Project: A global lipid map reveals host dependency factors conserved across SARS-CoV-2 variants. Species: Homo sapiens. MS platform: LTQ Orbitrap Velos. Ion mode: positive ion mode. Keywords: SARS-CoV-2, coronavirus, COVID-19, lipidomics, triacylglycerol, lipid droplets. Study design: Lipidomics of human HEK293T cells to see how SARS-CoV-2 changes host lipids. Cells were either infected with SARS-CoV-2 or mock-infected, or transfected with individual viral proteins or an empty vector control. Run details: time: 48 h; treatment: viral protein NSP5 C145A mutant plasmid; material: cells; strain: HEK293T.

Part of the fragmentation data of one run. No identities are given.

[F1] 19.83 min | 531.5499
mz,intensity
259.3134,124
271.3138,999
289.3243,150

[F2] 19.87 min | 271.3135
mz,intensity
96.0531,216
125.1107,976
135.1264,540
149.1870,967
177.0325,417
187.1828,137
211.1991,117
240.2905,999
254.2009,128

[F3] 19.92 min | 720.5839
mz,intensity
184.0745,999
185.0780,246
186.0789,102

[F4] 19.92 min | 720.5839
mz,intensity
184.0596,999
185.0628,289
186.0581,130

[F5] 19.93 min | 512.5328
mz,intensity
242.2495,58
258.3087,145
270.3074,999
271.3140,150
288.3180,282
289.3244,316
494.5219,63
512.5360,364

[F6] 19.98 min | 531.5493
mz,intensity
105.0006,103
108.0173,44
184.0743,93
185.8511,55
188.8144,41
193.1645,51
235.9449,50
259.3148,88
265.2693,46
270.0321,52
271.3138,999
289.3231,136
324.0041,77
348.0311,47
397.7222,54
507.0521,49
513.5455,61

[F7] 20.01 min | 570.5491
mz,intensity
121.0721,55
123.1077,84
135.1086,115
137.1471,53
149.1933,65
207.1730,54
225.2023,500
254.2936,237
271.2490,54
272.2924,999
328.3436,156
496.5888,118

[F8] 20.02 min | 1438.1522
mz,intensity
718.6313,681
719.6208,999
720.6157,569
732.6136,77
733.6230,134
734.6086,89
901.7141,42
902.7329,92
903.6920,53
1379.2512,58

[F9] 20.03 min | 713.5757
mz,intensity
570.5490,138
571.5508,135
572.5562,999

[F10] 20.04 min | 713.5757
mz,intensity
570.6420,120
571.6761,140
572.6507,999

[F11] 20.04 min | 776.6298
mz,intensity
385.3206,169
386.3307,384
387.3282,247
390.3200,702
391.3292,999
392.3510,450
577.6619,125
591.6662,121
635.6055,100
716.5905,47
717.7061,68
758.6223,258

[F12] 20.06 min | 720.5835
mz,intensity
184.0744,999
185.0780,260
186.0788,110

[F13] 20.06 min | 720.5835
mz,intensity
184.0570,999
185.0291,263
186.0683,125

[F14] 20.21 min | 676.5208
mz,intensity
121.1020,42
266.2849,61
267.2900,79
311.2596,600
312.2630,999
313.2657,540
364.2632,70
365.2656,112
366.2680,77
535.5128,56

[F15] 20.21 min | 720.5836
mz,intensity
184.0742,999
185.0778,249
186.0785,113

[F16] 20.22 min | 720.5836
mz,intensity
184.0489,999
185.0875,273
186.0669,117

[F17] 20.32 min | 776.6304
mz,intensity
577.6223,126
591.6177,999
634.9420,49
635.6099,780
717.5950,65
733.5787,359

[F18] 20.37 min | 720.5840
mz,intensity
184.0742,999
185.0779,234
186.0786,109

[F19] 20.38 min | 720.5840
mz,intensity
184.0602,999
185.0378,304
186.0146,145

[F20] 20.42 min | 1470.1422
mz,intensity
734.6183,746
735.6710,999
736.6520,533
748.6398,96
749.6632,138
750.7225,103
918.7535,51
919.6844,55
1411.1827,51

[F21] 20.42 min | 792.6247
mz,intensity
104.1074,133
146.9829,78
184.0742,999
587.5454,46
607.5602,44
651.5368,148
733.5200,91

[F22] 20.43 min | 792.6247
mz,intensity
184.0935,84
605.6445,105
606.9288,134
607.6633,375
651.6000,738
732.7134,66
733.6199,456
734.6288,999
774.6302,172

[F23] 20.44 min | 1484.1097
mz,intensity
697.6577,98
733.4230,170
734.7455,893
736.7026,235
737.6025,473
739.0065,262
739.7472,170
740.6128,387
746.3947,51
747.7654,189
749.6901,999
750.7957,674
963.6851,131
1116.9666,371
1118.1160,405

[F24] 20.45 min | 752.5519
mz,intensity
361.4428,69
362.3219,87
363.4379,52
364.3095,761
365.3443,999
366.3184,491
387.3654,270
388.3620,479
389.3395,371
390.3563,194
391.3404,352
392.4664,177
611.5668,55
693.7188,52
709.5244,55
734.7125,578

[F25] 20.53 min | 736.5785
mz,intensity
184.0741,999
185.0777,258
186.0785,116

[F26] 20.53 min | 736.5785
mz,intensity
184.0598,999
185.0511,231
186.0711,106

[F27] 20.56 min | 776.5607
mz,intensity
387.2850,470
390.2785,999
758.5685,128

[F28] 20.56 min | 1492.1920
mz,intensity
730.7099,64
731.7178,651
732.6748,648
745.7088,50
746.6945,42
760.6400,965
761.6559,770
774.6882,96
775.6741,55
942.5474,77
943.7103,918
944.7467,999

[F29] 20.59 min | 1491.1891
mz,intensity
730.6228,112
731.6512,629
760.6196,945
761.7418,52
774.6054,132
942.6718,109
943.6991,999

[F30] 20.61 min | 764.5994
mz,intensity
184.0743,999
185.0780,439
186.0788,473
187.0822,101

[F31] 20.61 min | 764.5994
mz,intensity
184.0791,999
185.0835,417
186.0784,423
187.1075,106

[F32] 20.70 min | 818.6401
mz,intensity
184.0747,69
632.7059,57
633.5789,228
677.5419,398
758.6927,50
759.7015,94
760.6179,999

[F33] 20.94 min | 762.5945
mz,intensity
184.0583,999
185.0542,233
186.0607,54
506.3788,42

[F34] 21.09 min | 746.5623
mz,intensity
176.9933,273
184.0743,999
185.0778,99
198.0894,52
570.5549,74
592.5333,78
604.5403,52
605.5444,401

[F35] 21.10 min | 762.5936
mz,intensity
184.0743,999
185.0779,222
186.0786,81

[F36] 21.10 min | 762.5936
mz,intensity
184.0263,999
185.0247,233
186.0362,72

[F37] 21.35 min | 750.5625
mz,intensity
184.0830,999
185.1644,223
186.1441,55
392.4047,64
625.6830,72
626.6085,184
663.5850,82
706.5387,159
707.5955,253

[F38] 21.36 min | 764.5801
mz,intensity
184.0938,42
378.2762,999
387.3043,546
404.3217,108
746.5995,152

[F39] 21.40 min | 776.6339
mz,intensity
184.0391,999
185.0504,214
186.1534,80
392.3417,113
652.6630,78
732.5776,69
733.5840,80

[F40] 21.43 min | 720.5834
mz,intensity
184.0894,999
185.0872,304
186.0974,133
479.5131,51
480.4532,64

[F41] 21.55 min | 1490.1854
mz,intensity
720.5940,126
744.6317,687
745.6958,999
746.6851,659
758.6296,93
759.6810,135
760.7180,95
770.7531,111
928.7230,84
929.7427,49
1431.3424,65

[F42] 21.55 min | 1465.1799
mz,intensity
720.6493,999
721.6725,787
734.6876,88
735.6858,86
744.6483,635
745.6750,549
758.6635,110
759.6704,105
903.6664,41
927.7297,70
928.7177,75
1406.2070,66

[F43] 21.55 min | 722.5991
mz,intensity
184.0744,999
185.0779,263
186.0786,106

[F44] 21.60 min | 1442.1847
mz,intensity
720.6312,676
721.6628,999
722.6818,494
734.7007,93
735.7036,157
736.6604,74
903.8955,52
904.7501,91
905.8251,47
1383.3623,51

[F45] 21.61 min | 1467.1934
mz,intensity
719.6888,43
720.6439,956
721.6383,858
722.6291,186
723.6492,59
734.5931,126
735.6535,137
744.7429,64
745.6814,148
746.6467,999
747.6198,928
760.6620,164
761.6522,135
903.6578,66
904.6622,77
929.7217,83
930.7100,82
1408.2490,105

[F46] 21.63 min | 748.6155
mz,intensity
184.0726,999
185.0770,217
186.0779,64
607.5731,50
705.5773,293

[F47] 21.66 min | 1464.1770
mz,intensity
718.7377,41
720.6028,999
734.6664,103
742.7365,52
743.8298,95
744.6830,628
746.6725,43
758.6173,113
903.7872,57
927.7859,77
1405.2402,48

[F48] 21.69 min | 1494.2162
mz,intensity
720.6599,56
745.7542,40
746.6889,659
747.6730,999
748.6656,555
760.7657,74
761.6758,166
762.7345,58
929.7406,45
930.7600,79
931.7892,57
1435.3945,56

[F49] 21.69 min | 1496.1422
mz,intensity
720.9042,152
721.7433,113
722.7269,77
746.6377,428
747.6617,870
748.6355,999
749.6705,848
750.7402,184
761.8744,164
762.7058,162
763.6478,124
775.6371,85
776.7124,51
930.7542,85
931.7670,49
933.7603,49
1436.4471,49
1437.2949,80

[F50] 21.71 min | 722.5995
mz,intensity
184.0743,999
185.0779,271
186.0786,115

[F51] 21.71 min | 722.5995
mz,intensity
184.0452,999
185.0524,318
186.0695,129

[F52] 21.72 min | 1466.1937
mz,intensity
720.5866,937
734.6354,150
746.6027,999
760.6052,131
903.7043,68
929.5608,97
1407.3315,50

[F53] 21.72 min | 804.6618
mz,intensity
184.1652,45
418.3906,69
419.3956,181
420.3436,79
605.5590,999
619.6265,284
663.6873,240
745.5538,73
746.6321,218
761.6212,172

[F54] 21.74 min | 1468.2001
mz,intensity
720.6666,510
721.7097,840
722.6797,434
734.7125,80
735.7083,170
736.7128,62
746.6897,659
747.7074,999
748.6967,487
760.7129,89
761.7153,104
762.8000,103
903.7352,47
904.8053,105
905.6846,69
929.5536,46
930.7554,80
1409.4150,77

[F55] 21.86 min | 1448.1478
mz,intensity
504.2817,58
573.2588,45
746.5753,999
968.9799,177
1120.9911,45

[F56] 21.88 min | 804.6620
mz,intensity
390.3244,999
415.3569,581
605.6128,130
619.7381,42
663.7408,70
786.7570,123

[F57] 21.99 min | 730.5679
mz,intensity
339.3222,207
340.3530,301
390.3500,614
391.3341,999
392.3196,661
712.6296,387

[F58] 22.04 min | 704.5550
mz,intensity
339.2991,69
340.3215,89
341.3051,63
364.2862,184
365.2938,286
366.2826,161
392.3303,45
393.3195,92
394.2750,64
563.5396,999
686.5653,122

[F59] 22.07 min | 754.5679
mz,intensity
361.2913,185
362.3076,283
363.2811,182
392.3107,666
393.3405,999
394.3091,589
613.5391,93
695.5848,67
710.6337,42
711.5186,54
736.6159,311

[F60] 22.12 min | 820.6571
mz,intensity
104.1079,72
146.9825,110
184.0742,999
615.5799,50
637.5644,45
761.5513,134

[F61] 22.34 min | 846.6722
mz,intensity
661.7164,999
705.6656,165
788.7535,220

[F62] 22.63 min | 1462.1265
mz,intensity
864.6672,354
871.6615,999
873.4608,973
883.3685,40
893.7020,368
959.5519,405
1314.7695,642
1375.1259,224
1443.9901,593

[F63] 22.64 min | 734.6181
mz,intensity
184.0100,282
494.4183,43
537.4985,131
555.4558,156
593.6106,999
614.5365,48
636.5454,101

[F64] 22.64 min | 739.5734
mz,intensity
164.1148,51
236.2885,61
264.3152,358
400.3925,74
414.3618,55
558.6129,384
559.6497,199
560.7576,53
576.6816,155
577.6495,170
695.5749,999
696.5932,713

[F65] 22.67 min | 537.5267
mz,intensity
99.0736,132
113.0281,83
141.1221,283
151.0688,67
155.0893,196
165.1030,49
169.1700,175
225.2014,481
239.2488,288
263.3160,479
281.2398,999
297.3099,496

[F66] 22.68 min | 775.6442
mz,intensity
184.0065,879
185.0936,82
186.0801,58
576.5314,41
629.5524,77
632.7487,247
633.7664,296
634.6479,999
650.7076,338
651.6187,456
677.7049,240
716.5608,186
717.5439,571
731.5807,125
732.6393,100
733.4977,53
757.8766,48

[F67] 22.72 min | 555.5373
mz,intensity
243.3083,65
256.3086,69
269.3133,605
277.3329,42
287.2767,271
288.3328,435
295.3511,65
456.1877,42
495.3695,139
510.5056,40
537.5874,999
538.5123,111

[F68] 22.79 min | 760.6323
mz,intensity
184.0348,460
605.5707,138
619.5755,999

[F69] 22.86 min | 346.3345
mz,intensity
112.1170,65
114.1277,73
121.0797,384
122.0982,46
123.1229,58
125.1298,77
135.1191,371
136.1470,112
137.1574,65
149.1417,165
150.1548,87
155.1977,48
169.1759,43
198.2523,51
254.2978,999
290.3408,79

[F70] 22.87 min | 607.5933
mz,intensity
299.3132,214
300.3524,287
301.2950,220
341.3777,61
346.3814,121
347.3858,361
348.4037,238
495.4234,176
537.3349,133
551.4608,999
570.5654,42
571.7661,61
572.6957,882
589.7917,177
590.6381,616

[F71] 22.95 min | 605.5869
mz,intensity
264.3320,128
299.2353,774
346.3383,685
569.6852,107
570.5608,999
586.9476,60
587.6924,166
588.5950,882

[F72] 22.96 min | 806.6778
mz,intensity
364.2100,53
386.2793,139
387.3485,65
389.3292,99
390.3563,63
392.2641,999
415.3593,536
418.3235,180
420.3734,265
421.3553,393
422.4304,186
497.3214,138
551.3103,74
607.5455,60
665.6633,164
748.7721,63
763.5818,63
788.6448,256

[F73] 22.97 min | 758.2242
mz,intensity
91.0578,137
149.0456,468
167.0562,303
184.0742,78
221.0854,253
223.0648,44
225.0440,318
239.0962,269
281.0524,319
285.0111,159
299.0632,999
341.0194,186
344.9779,198
355.0715,348
359.0301,784
415.0387,384
429.0910,109
475.0065,56

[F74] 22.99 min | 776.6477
mz,intensity
184.0347,999
185.0443,177
186.0547,40
733.5986,280
